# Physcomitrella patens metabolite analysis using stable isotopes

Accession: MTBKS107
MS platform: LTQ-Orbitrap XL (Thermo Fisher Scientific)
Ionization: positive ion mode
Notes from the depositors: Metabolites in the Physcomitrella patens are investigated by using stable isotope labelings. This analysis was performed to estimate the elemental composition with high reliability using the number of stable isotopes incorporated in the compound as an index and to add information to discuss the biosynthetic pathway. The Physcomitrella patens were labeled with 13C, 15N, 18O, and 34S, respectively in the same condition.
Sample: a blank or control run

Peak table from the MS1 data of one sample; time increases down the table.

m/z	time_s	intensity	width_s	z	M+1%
111.522	9	5.4e3	34	-	-
579.107	16	4.3e3	20	-	-
227.988	18	3.0e3	34	-	-
579.128	18	2.8e3	27	-	-
141.091	21	2.9e3	39	-	-
578.964	21	2.8e3	21	-	-
578.943	21	2.8e3	25	-	-
579.089	23	4.0e3	14	-	-
244.191	27	3.1e3	23	-	-
186.981	32	5.5e3	46	-	-
579.045	34	3.1e3	18	-	-
186.952	37	9.0e3	39	-	-
182.981	37	5.1e3	23	-	-
197.117	37	3.4e3	118	-	-
199.983	39	4.2e3	34	-	-
141.956	39	3.1e3	37	-	-
832.240	41	3.0e3	34	-	-
197.688	43	4.9e3	30	-	-
213.160	43	2.9e3	172	-	-
116.976	43	2.9e3	46	-	-
578.996	43	2.8e3	34	-	-
285.066	43	2.7e3	151	-	-
128.043	46	3.5e3	23	-	-
141.952	48	4.8e3	30	-	-
107.517	48	4.1e3	16	-	-
234.943	48	3.3e3	121	-	-
160.957	50	3.2e3	132	-	-
305.894	50	2.7e3	55	-	-
133.007	50	2.7e3	97	-	-
579.102	55	2.7e3	32	-	-
157.996	60	3.4e3	57	-	-
170.469	64	2.4e4	11	-	-
266.884	64	2.4e4	9	-	-
258.886	64	1.4e4	11	-	-
148.958	64	5.5e3	16	-	-
275.889	64	5.4e3	14	-	-
181.988	64	4.3e3	69	-	-
140.962	64	3.4e3	23	-	-
202.011	64	2.7e3	21	-	-
112.018	66	2.8e4	16	-	-
